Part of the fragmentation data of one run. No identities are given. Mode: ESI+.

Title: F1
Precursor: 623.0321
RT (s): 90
Peak m/z,Relative intensity [%]
623.0342,100
620.2669,29
564.0798,24
560.2497,24
558.0155,25
547.0992,24
540.0164,52
480.9210,36
471.0974,24
468.2109,26
460.1675,27
431.1596,29
395.6750,31
393.9685,31
382.2512,27
378.9353,25
375.1524,32
373.1836,30
354.1581,23
349.9655,29
346.1530,24
244.1056,24
231.0930,23
221.1038,28
181.0998,25
173.1291,25
169.0546,26
86.0985,27
END

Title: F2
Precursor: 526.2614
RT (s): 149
Peak m/z,Relative intensity [%]
526.2632,42
452.1789,20
445.1992,19
437.2113,20
409.2163,20
391.2089,27
342.2177,35
314.1676,29
301.1122,19
290.1498,30
290.1355,33
279.1505,18
244.1273,25
228.1180,27
227.1122,100
217.1207,36
209.1054,57
207.1084,29
194.0937,18
188.0730,26
184.0329,18
159.0968,20
157.0911,22
155.0805,29
141.1040,19
137.0693,20
110.0730,98
86.0941,22
END

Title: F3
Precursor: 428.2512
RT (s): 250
Peak m/z,Relative intensity [%]
398.2469,21
397.2422,100
395.2612,30
379.2303,19
369.2486,26
367.2745,10
363.1950,10
361.1913,13
360.1912,46
353.2222,10
299.1769,20
298.1748,68
297.2048,9
296.1955,39
281.1693,14
280.1683,14
264.1439,21
263.1369,68
199.1420,19
199.1090,43
198.1308,12
197.1270,22
188.0686,19
171.1142,12
169.1334,26
126.0546,9
120.0807,15
86.0987,15
END

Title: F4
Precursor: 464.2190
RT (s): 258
Peak m/z,Relative intensity [%]
464.2169,35
455.7346,7
441.2122,7
415.1778,13
414.6931,7
408.6793,13
408.1765,27
407.6758,100
402.8363,8
398.2094,7
383.2270,8
378.7299,8
366.1608,10
360.1462,8
358.1466,18
278.0686,7
250.1441,8
229.1516,10
183.1491,8
171.1157,7
136.0741,12
129.1054,9
125.9134,7
120.0833,14
103.0577,7
102.0568,7
86.0966,12
84.0413,7
END

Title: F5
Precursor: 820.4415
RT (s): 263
Peak m/z,Relative intensity [%]
772.4140,13
719.3250,11
657.3384,11
656.3356,19
639.2836,14
632.6210,12
629.8041,14
626.6999,11
621.7629,11
620.3935,11
620.3382,13
618.2633,11
592.3817,11
534.2030,13
503.2510,11
480.2585,13
459.1871,11
440.2482,11
420.2984,11
386.6870,12
360.1935,27
357.2775,12
331.1620,11
245.1323,34
244.1306,100
230.1137,20
207.0169,11
116.0761,13
END

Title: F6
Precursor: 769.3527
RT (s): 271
Peak m/z,Relative intensity [%]
769.3527,100
767.3958,7
709.3467,7
700.9796,7
682.1755,7
672.3105,10
669.6940,8
640.3745,7
618.0654,7
535.7892,7
525.3354,7
519.3019,7
477.8783,9
473.2880,11
376.1039,8
360.1896,25
314.2540,8
287.1046,7
263.1396,7
233.1554,8
229.1523,10
211.1421,11
199.1809,8
199.1417,13
193.0399,7
183.1515,10
143.0826,7
120.1064,9
END

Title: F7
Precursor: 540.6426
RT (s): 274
Peak m/z,Relative intensity [%]
538.2538,16
531.8600,20
492.3005,22
454.3120,20
434.9761,17
414.8774,17
409.2446,15
392.6578,18
367.0818,17
361.1978,36
360.1927,95
358.0504,16
325.2005,15
308.1974,18
287.1708,16
274.1434,18
263.1382,62
263.0956,16
231.1221,16
229.1517,41
228.1332,22
215.9251,17
200.1366,100
196.9169,19
184.1346,18
164.9333,18
99.0643,16
86.0981,17
END

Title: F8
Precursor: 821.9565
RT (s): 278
Peak m/z,Relative intensity [%]
821.9579,19
744.0110,12
736.4282,13
708.8969,15
708.4206,13
707.9099,21
679.3436,14
656.3903,12
630.8522,14
607.3060,12
587.5290,14
474.1354,14
459.2509,15
447.7237,13
444.2979,15
401.1705,13
372.1857,12
361.1967,37
360.1919,100
325.0656,13
296.1756,16
263.1354,14
230.1127,42
229.1547,24
228.1313,17
228.1078,12
86.1022,14
70.0662,14
END

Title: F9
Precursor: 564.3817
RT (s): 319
Peak m/z,Relative intensity [%]
564.3821,100
529.3387,22
525.8593,27
525.1119,25
497.4919,22
461.1995,31
435.0771,23
433.0683,39
422.9108,23
411.0491,26
406.9123,23
397.9674,30
386.1942,22
380.8761,22
372.8799,27
304.0443,28
300.1606,29
275.1656,26
256.8910,24
218.1134,28
213.0871,29
188.0129,35
177.0535,26
138.0227,33
136.0772,31
135.0010,26
96.0819,36
87.0399,26
END

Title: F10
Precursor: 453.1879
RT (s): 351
Peak m/z,Relative intensity [%]
453.1890,100
412.2469,10
411.0329,10
397.0161,12
382.4411,11
368.1426,11
337.9611,9
319.0185,9
317.9684,13
311.1672,9
298.9632,9
288.0348,12
285.1742,12
270.0584,11
266.0292,9
257.1140,9
233.1856,12
207.9243,9
203.0288,10
198.1245,12
193.9938,10
166.0386,13
145.0462,12
145.0222,16
140.0714,15
136.0911,9
133.0677,16
119.0824,10
END

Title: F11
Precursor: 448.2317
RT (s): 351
Peak m/z,Relative intensity [%]
445.2346,11
421.4683,9
405.0456,18
392.0015,12
353.1557,10
344.9958,10
312.9441,12
297.1279,15
285.1171,9
279.1221,11
269.1151,11
237.0690,14
235.0166,10
225.9898,11
225.1031,10
220.9609,11
206.9823,16
171.1076,13
169.1396,11
139.0592,15
134.0687,24
134.0165,10
133.0645,100
111.0487,14
107.0815,9
105.0730,12
103.0492,13
100.0504,17
END

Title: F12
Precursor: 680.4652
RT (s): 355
Peak m/z,Relative intensity [%]
680.4597,100
674.7281,21
606.8130,18
591.1858,21
571.2255,22
551.0619,29
538.1374,20
531.2102,20
520.2073,25
515.9495,26
494.0033,19
486.7968,19
479.0905,23
478.9557,23
456.0816,24
444.8502,20
438.1960,22
430.7912,18
419.7392,21
407.8787,26
317.0258,18
299.0041,31
281.1163,17
265.2675,17
238.0830,23
230.9443,23
221.1328,27
218.1425,21
END

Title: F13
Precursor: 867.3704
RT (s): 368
Peak m/z,Relative intensity [%]
455.1693,13
454.1715,26
453.1674,100
437.1885,3
END

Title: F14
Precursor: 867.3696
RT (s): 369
Peak m/z,Relative intensity [%]
456.1612,3
455.1683,15
454.1692,24
453.1669,100
438.1887,2
437.1914,4
END

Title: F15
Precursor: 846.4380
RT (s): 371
Peak m/z,Relative intensity [%]
771.9964,6
744.0459,6
699.0256,5
647.9249,5
603.0373,7
551.1169,6
513.2203,5
485.5730,5
458.8061,5
438.1936,7
437.1925,100
432.2243,5
428.2443,5
416.2206,10
415.2079,32
387.3032,5
378.4310,6
343.2652,8
299.2580,9
282.1351,6
281.1425,14
263.1247,5
151.0074,7
135.0773,17
133.0656,5
127.0419,6
120.0907,7
119.0867,24
END

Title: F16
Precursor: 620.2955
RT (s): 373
Peak m/z,Relative intensity [%]
562.2617,13
541.0184,11
528.1033,11
517.0424,11
501.2712,13
499.9324,12
499.1371,13
459.9996,15
447.1673,14
418.1032,16
413.9633,15
362.1400,17
326.2810,34
325.3234,13
325.2728,100
314.8595,13
314.2072,11
295.1150,12
291.9408,12
233.2276,11
208.9255,12
180.1347,14
177.1668,11
164.9233,11
163.1487,13
149.0280,12
109.0963,14
102.0686,13
END

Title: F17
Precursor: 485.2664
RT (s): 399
Peak m/z,Relative intensity [%]
483.3463,9
483.0273,9
449.7732,9
446.2297,25
445.2299,100
443.1910,10
427.2144,36
425.2223,10
419.1973,10
399.6576,9
365.2632,11
347.2548,9
341.0261,10
339.2370,10
338.1870,8
333.2080,10
331.2188,10
325.3155,9
325.2734,34
221.0823,11
208.2508,10
195.0016,11
177.1139,9
176.9932,10
120.9616,9
118.0842,9
101.0629,11
45.0318,12
END

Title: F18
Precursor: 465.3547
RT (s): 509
Peak m/z,Relative intensity [%]
465.3530,100
463.2984,6
460.5555,7
450.2469,5
373.3141,6
370.1558,7
368.3588,14
353.2514,10
341.1924,6
335.2006,7
316.3861,7
312.2943,9
311.2976,12
311.2754,5
270.3103,9
242.9577,7
239.1521,6
232.0397,10
195.0670,6
186.9542,9
184.1677,9
182.0772,6
140.1092,10
136.0726,7
135.0034,11
132.9853,6
89.0619,8
85.0613,7
END

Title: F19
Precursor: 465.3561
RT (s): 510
Peak m/z,Relative intensity [%]
465.3563,100
461.6917,4
460.7951,4
451.2394,6
437.1580,4
407.3464,5
368.3592,13
353.2296,14
340.2352,6
312.2911,5
312.1295,7
311.3022,8
254.2475,5
231.1386,7
226.0471,5
225.0380,5
216.0402,7
212.0152,6
193.9804,4
189.0096,7
186.0261,7
147.1153,6
135.0083,6
132.1044,6
128.0327,6
109.0989,4
73.0086,5
59.0568,7
END

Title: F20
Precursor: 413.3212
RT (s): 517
Peak m/z,Relative intensity [%]
413.3201,100
411.4782,9
409.1829,8
381.3824,11
371.1607,18
353.3705,10
352.3436,8
329.1118,8
327.0810,7
326.3982,12
309.0861,8
301.1190,13
299.3089,10
288.1851,9
259.0224,9
252.1609,11
242.2780,10
221.1496,7
165.0530,11
155.0151,7
151.1316,15
148.0874,11
138.1364,9
113.0577,8
106.0753,7
105.0704,7
102.0522,8
91.0554,16
END

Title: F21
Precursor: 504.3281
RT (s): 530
Peak m/z,Relative intensity [%]
504.3297,100
502.3159,18
501.3424,12
457.2707,14
445.3741,12
445.3083,14
444.3076,69
444.2127,19
442.2875,12
392.2033,33
373.2707,12
332.1798,26
305.1678,18
247.0143,12
237.1315,14
236.1254,36
234.1081,14
233.1153,15
208.1274,25
206.1203,13
190.1227,20
186.8939,15
181.1227,21
172.1099,13
163.1233,13
148.1193,11
129.0644,13
95.0886,18
END

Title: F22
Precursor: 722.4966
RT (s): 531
Peak m/z,Relative intensity [%]
686.4363,17
685.4346,100
664.4467,12
663.4658,6
642.4769,3
609.4135,4
609.3809,3
608.3890,5
607.3882,9
589.4800,4
580.5217,4
579.5292,7
578.5170,4
577.5190,4
551.3201,11
495.2570,8
463.3096,4
397.8235,4
395.2267,4
371.1649,3
368.2861,6
367.2839,5
265.2704,4
242.2818,5
240.2356,3
197.1375,4
195.0024,3
184.8800,3
END

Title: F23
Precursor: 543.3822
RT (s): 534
Peak m/z,Relative intensity [%]
543.3808,100
487.2663,5
430.9687,9
393.3325,6
362.9617,6
358.0812,7
339.9223,9
325.2011,6
324.3306,10
311.2941,8
300.2704,6
286.1617,7
284.2883,8
270.2378,6
265.1056,6
250.1802,8
249.0746,6
242.8487,7
227.0427,10
217.1424,11
212.2345,9
169.1032,7
159.0663,10
157.1043,7
149.1349,7
145.0987,9
107.0855,7
81.0307,8
END

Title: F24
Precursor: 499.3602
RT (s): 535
Peak m/z,Relative intensity [%]
499.3592,100
497.3728,6
497.3329,6
479.2050,9
464.8403,9
428.4190,8
412.3121,6
409.4068,8
380.1282,8
358.2326,7
357.1686,10
336.2206,14
335.2209,15
326.3106,8
309.3188,6
301.7957,12
285.2686,10
255.2435,9
242.9330,10
241.0466,5
236.1215,8
207.2057,10
207.0999,7
185.7873,10
168.1073,11
158.9665,9
146.9199,11
123.1141,16
END

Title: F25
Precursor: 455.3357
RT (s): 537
Peak m/z,Relative intensity [%]
455.3344,100
453.2600,6
452.4943,6
424.1917,7
413.2615,5
411.1910,8
383.3561,6
340.1068,6
339.3300,5
311.3607,6
273.8553,8
273.1320,7
272.1309,5
256.2705,10
256.2387,8
233.1952,6
216.1190,5
205.1962,9
205.0937,7
193.1727,9
186.1155,10
184.8917,6
175.0281,8
136.0496,7
130.9280,10
122.0951,10
116.9834,10
95.0851,7
END

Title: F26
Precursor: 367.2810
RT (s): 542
Peak m/z,Relative intensity [%]
365.1894,30
352.3968,38
349.3397,40
336.0807,29
325.3315,21
324.3232,100
315.3110,27
292.8346,22
289.8622,34
267.2686,20
243.1769,36
239.1052,40
237.7913,36
233.9536,35
223.0968,46
217.1568,38
209.1525,23
193.0613,40
176.1178,44
149.0935,42
119.0864,53
110.0743,28
109.0651,56
106.9414,35
97.1035,31
END

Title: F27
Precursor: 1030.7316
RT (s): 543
Peak m/z,Relative intensity [%]
842.5950,7
688.5119,7
687.4377,10
686.4390,24
685.4380,41
548.3206,6
511.2589,7
467.2074,7
429.3272,6
371.9466,8
371.1611,7
369.4435,9
369.3809,9
369.2631,14
369.2321,7
368.4260,10
368.2840,26
367.2797,100
367.2249,9
367.1087,7
366.1635,12
366.1274,11
365.2776,13
365.2219,7
365.1314,13
363.1771,6
359.7642,6
225.1115,9
END

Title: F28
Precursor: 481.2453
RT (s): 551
Peak m/z,Relative intensity [%]
481.2432,100
479.5295,8
479.3197,8
464.2644,9
461.4331,7
426.2074,14
425.1880,11
419.1728,8
403.2223,7
370.1431,13
367.2383,7
341.2941,9
327.2545,11
275.0757,9
253.0906,8
244.8196,9
240.2316,11
239.0787,14
239.0437,12
216.9869,9
213.0923,10
207.2107,12
199.9610,10
184.0619,9
144.9603,12
141.9454,10
116.0580,10
105.0666,9
END

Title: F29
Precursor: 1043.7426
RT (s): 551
Peak m/z,Relative intensity [%]
687.4371,11
686.4399,47
685.4341,100
381.2990,2
END

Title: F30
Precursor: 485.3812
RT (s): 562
Peak m/z,Relative intensity [%]
485.3799,100
483.4173,7
478.8993,7
468.4594,6
460.3840,7
456.3492,5
441.5400,8
425.3376,12
404.3774,6
386.2016,5
384.2234,7
371.1655,9
367.3722,10
338.1435,12
328.9619,9
303.1135,8
247.2115,9
233.1550,5
227.0937,9
217.0692,9
185.8899,10
184.8938,11
173.0947,8
168.8113,13
163.9090,11
137.1272,8
122.1057,6
END

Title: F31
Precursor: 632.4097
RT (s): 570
Peak m/z,Relative intensity [%]
632.4081,100
630.3990,19
629.4211,14
575.3732,10
573.3806,12
572.3855,25
569.4030,13
502.2933,10
483.3792,13
467.2013,15
344.1844,10
311.0600,12
308.1461,13
293.2453,11
293.1735,13
272.1942,10
266.1384,14
257.0646,11
247.1976,12
243.1388,11
237.1441,12
233.1325,10
216.1406,10
216.0559,17
211.0881,11
176.0882,11
145.0836,12
117.0899,11
END

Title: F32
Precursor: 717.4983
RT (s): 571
Peak m/z,Relative intensity [%]
663.4506,31
607.3806,29
604.3932,15
601.3718,14
579.5216,17
578.5204,17
577.5114,100
551.3252,16
432.1682,13
405.2231,14
349.2529,13
337.1007,13
273.1870,26
256.1641,14
244.1677,15
235.1523,14
233.1707,26
221.2290,14
215.1565,17
195.1516,16
186.1202,24
177.1290,18
175.1287,32
157.1026,30
144.0749,14
131.0748,17
118.0966,14
115.0788,17
END

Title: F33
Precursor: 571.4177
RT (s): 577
Peak m/z,Relative intensity [%]
571.4155,100
569.4678,7
569.3682,7
569.3350,12
568.6048,7
568.5677,8
553.3593,7
469.3709,7
435.2207,8
403.1981,8
377.4452,6
343.1289,8
337.2551,6
331.0665,7
330.2279,7
312.2894,7
311.9979,7
309.2195,7
304.1854,7
288.9557,9
282.3036,6
232.2569,8
228.0828,7
227.0962,7
221.0437,7
193.1910,9
190.9265,9
181.1552,7
END

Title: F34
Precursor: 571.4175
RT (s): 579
Peak m/z,Relative intensity [%]
571.4174,100
569.3310,19
569.2504,10
549.2664,10
539.8447,11
523.2720,12
501.4048,11
479.2338,11
462.7496,11
459.2608,15
403.2178,10
356.2701,13
333.1947,12
321.2552,15
312.2933,9
311.3069,10
288.1456,11
273.2196,9
243.1306,11
217.0134,11
207.0706,14
204.0807,10
149.1300,13
148.9746,13
144.0803,11
133.0863,12
89.0619,12
87.0434,12
END

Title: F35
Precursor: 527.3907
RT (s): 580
Peak m/z,Relative intensity [%]
527.3898,100
525.3611,6
524.4187,5
524.3185,5
513.2931,5
485.8541,5
466.7868,7
446.7094,7
429.1711,7
413.1913,6
389.1957,5
351.1183,6
313.2940,7
291.0788,6
286.2187,6
285.1737,6
284.2982,9
283.3069,7
243.1120,7
242.8424,6
224.2624,7
213.2405,6
184.8891,6
172.1204,6
133.0882,7
123.0829,5
119.0561,8
88.1131,6
END

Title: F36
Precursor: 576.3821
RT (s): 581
Peak m/z,Relative intensity [%]
576.3834,100
574.3633,20
573.4487,19
573.3654,13
572.3804,14
556.3335,13
545.2903,13
537.3115,24
533.2509,15
520.3795,14
516.3422,20
461.2456,17
433.3064,14
340.8208,13
249.1059,15
232.1360,14
211.2104,14
210.1198,16
207.2080,14
197.1097,13
177.1087,14
166.0907,16
157.0818,19
144.0780,17
138.0926,15
137.1062,17
117.0905,18
89.0636,14
END

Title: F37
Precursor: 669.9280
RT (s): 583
Peak m/z,Relative intensity [%]
669.9299,100
667.7852,17
667.4529,17
667.2305,16
529.4658,17
488.3462,20
429.3770,20
417.2437,18
397.2135,15
390.2043,17
345.7231,14
314.2285,15
310.2346,16
293.1616,15
261.1653,21
259.8526,23
244.1298,15
235.0650,16
229.1442,22
206.1391,33
203.1263,28
200.1219,14
186.1175,21
160.9094,16
145.0939,17
117.0874,16
98.9300,14
87.0441,30
END

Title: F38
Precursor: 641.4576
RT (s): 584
Peak m/z,Relative intensity [%]
641.4514,32
639.4336,33
581.4245,21
546.4654,19
478.3131,31
477.3246,50
474.2900,24
472.2636,16
410.2870,15
391.2967,15
378.1529,18
376.2418,22
303.2228,15
298.1616,35
283.2605,28
281.1558,24
280.1520,100
278.1361,44
274.8026,16
262.1811,16
253.1888,15
234.1461,27
218.1541,16
217.1419,15
216.1381,17
133.0894,16
106.9764,15
89.0598,15
END

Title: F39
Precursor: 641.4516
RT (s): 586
Peak m/z,Relative intensity [%]
641.4492,45
639.3989,15
584.5156,15
489.2170,14
479.3260,16
478.3231,32
477.3210,100
469.3110,21
417.2954,22
409.2694,15
391.2777,27
335.1945,20
317.1864,38
299.1625,15
298.1608,15
283.2560,27
282.1708,14
280.1564,21
244.1320,19
234.9769,14
234.1479,20
232.1303,19
228.1105,16
209.1299,15
205.1787,16
155.9355,14
117.0885,15
89.0600,15
END

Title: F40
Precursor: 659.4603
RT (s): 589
Peak m/z,Relative intensity [%]
659.4636,42
657.4417,6
608.4180,5
607.3855,29
599.4387,22
577.4592,8
552.3290,8
551.4139,6
551.3269,61
496.2690,9
495.2660,100
473.7845,6
466.3395,5
439.2096,24
417.2719,7
417.1941,6
383.1414,7
382.2702,6
363.1706,7
353.2077,9
327.0756,5
269.1566,6
253.9617,5
175.1330,5
149.0235,8
139.1203,5
117.0928,7
99.0785,5
END

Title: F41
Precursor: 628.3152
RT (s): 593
Peak m/z,Relative intensity [%]
628.3211,30
625.9111,12
625.4015,10
602.9472,10
593.4903,10
585.3965,10
543.9743,10
515.3279,10
499.2830,15
498.2814,41
497.2823,100
487.2982,10
459.2255,15
442.3057,11
441.2116,25
405.3663,11
387.2384,11
359.0156,11
281.1770,9
281.1303,11
235.1053,10
226.0529,10
195.1059,10
186.1316,12
179.1069,9
175.1293,10
140.1516,10
87.0464,13
END

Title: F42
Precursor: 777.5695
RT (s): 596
Peak m/z,Relative intensity [%]
777.5732,100
775.0519,12
774.5592,10
665.4594,10
664.4514,13
663.4518,18
608.3933,20
607.3906,29
583.3974,9
495.2697,11
432.8000,10
413.2596,9
407.2096,12
397.2425,12
389.2440,10
380.7408,12
370.7835,11
351.2312,11
291.2283,10
266.8214,10
251.1787,11
244.1616,10
242.8494,14
240.9911,12
192.1517,11
175.1293,18
117.0917,18
114.1284,10
END

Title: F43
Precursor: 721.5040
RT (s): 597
Peak m/z,Relative intensity [%]
719.4779,10
685.4330,100
664.4633,15
663.4549,25
608.3923,29
607.4854,15
607.3879,22
603.1927,10
578.5205,15
553.3204,14
552.3292,35
551.3242,45
527.5098,9
496.2749,18
495.2589,15
487.3319,10
472.9229,9
467.1906,10
438.2916,9
413.2672,9
255.2364,10
195.0013,10
167.0980,9
164.0108,9
133.0836,9
118.0885,9
108.0855,13
107.9698,9
END

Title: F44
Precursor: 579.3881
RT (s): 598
Peak m/z,Relative intensity [%]
579.3853,100
577.4147,11
577.3642,27
559.3600,19
541.2545,11
524.3158,11
470.8846,10
467.3454,12
467.3067,10
467.2547,43
413.2619,12
389.3448,11
371.1577,10
342.8607,12
334.0324,12
312.3320,12
285.3315,11
284.2962,14
282.8420,12
267.1389,11
238.2056,12
235.2235,13
231.2102,12
199.1328,12
176.1048,11
163.1412,11
121.0994,10
88.1150,13
END

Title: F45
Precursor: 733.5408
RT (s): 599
Peak m/z,Relative intensity [%]
733.5390,100
663.4382,10
607.3920,10
593.5349,11
592.5442,9
591.5320,35
563.5118,12
560.0522,8
551.3192,11
549.4750,7
479.4114,8
432.2644,9
429.2767,7
391.2841,8
379.0805,7
368.1679,9
365.0696,7
313.2877,7
253.1469,9
239.2371,9
211.0569,9
175.1455,9
166.9537,9
117.0881,7
114.1363,9
107.9675,9
89.0597,7
87.0469,8
END

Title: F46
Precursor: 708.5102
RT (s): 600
Peak m/z,Relative intensity [%]
705.5037,12
665.4579,22
664.4529,23
663.4523,53
608.4374,10
608.3912,49
607.3890,100
601.5688,10
553.3167,10
552.3824,10
552.3284,30
551.3247,78
549.3916,12
497.2813,11
496.2650,19
495.2618,39
445.3275,11
374.1042,12
337.1164,10
327.1069,13
296.0923,13
291.1870,10
247.1735,10
165.1045,10
133.0788,10
117.0921,14
108.0874,13
87.0507,10
END

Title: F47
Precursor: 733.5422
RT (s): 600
Peak m/z,Relative intensity [%]
733.5440,100
731.5428,10
729.4611,15
607.3956,11
592.5216,17
591.5281,32
590.9866,9
564.5072,9
563.5063,10
557.4587,10
495.2714,13
489.4004,9
448.2858,10
425.1359,9
397.2605,9
348.2443,10
337.3062,10
303.1532,9
291.7096,11
222.1297,9
203.1019,9
183.2052,9
177.1231,14
175.1430,9
101.0947,10
89.0578,9
87.0438,11
75.0383,12
END

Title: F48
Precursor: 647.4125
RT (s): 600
Peak m/z,Relative intensity [%]
647.4117,100
645.4899,58
645.4160,23
587.3861,25
538.3376,12
535.2932,17
424.7711,12
424.2469,14
423.1543,12
376.3107,13
366.3510,13
353.2294,16
314.1682,16
299.1515,17
281.1381,27
266.2814,14
263.1291,17
260.2306,12
254.7535,12
253.1505,15
236.1357,25
218.1568,13
217.1215,14
216.1706,16
163.0775,13
162.0585,12
157.1160,14
117.0946,15
END

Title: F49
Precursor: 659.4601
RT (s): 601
Peak m/z,Relative intensity [%]
659.4581,100
641.0363,18
607.3897,46
600.4452,26
599.5471,20
599.4375,50
551.3292,73
547.3481,19
533.7598,17
495.2664,78
446.2383,17
439.2109,26
427.4179,16
417.2827,24
380.7469,17
354.2073,16
353.2067,33
319.9628,21
292.1545,20
279.1560,24
274.1453,21
229.1338,19
223.1431,39
206.1389,21
194.0763,16
175.1272,17
131.0912,18
128.9536,22
END

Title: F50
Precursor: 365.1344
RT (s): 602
Peak m/z,Relative intensity [%]
363.3066,40
363.1550,52
349.3217,32
324.3271,37
293.0733,51
256.2698,43
245.1218,73
239.1486,85
184.8911,37
183.1882,52
113.0603,58
83.0853,62
77.0458,100
END

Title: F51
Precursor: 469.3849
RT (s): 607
Peak m/z,Relative intensity [%]
469.3853,100
467.3210,11
466.5235,7
427.1626,6
425.2928,7
415.2797,8
413.2929,7
381.8116,6
369.2419,6
355.0756,9
317.2315,8
311.0865,7
299.7887,6
299.3483,8
284.1646,6
246.0940,8
244.9259,6
242.9543,6
230.2473,7
227.1957,8
198.9676,15
197.0737,7
167.0956,6
118.0930,9
113.0583,7
111.1241,6
97.0998,8
88.0797,7
END

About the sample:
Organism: Stenotrophomonas maltophilia
Instrument: maXis
Study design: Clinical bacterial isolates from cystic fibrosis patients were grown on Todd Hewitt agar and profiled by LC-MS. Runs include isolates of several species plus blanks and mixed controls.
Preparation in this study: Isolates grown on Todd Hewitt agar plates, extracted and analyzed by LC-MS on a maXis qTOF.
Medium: Todd Hewitt agar
Material: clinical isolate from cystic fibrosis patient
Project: CF Strains Todd Hewitt Agar
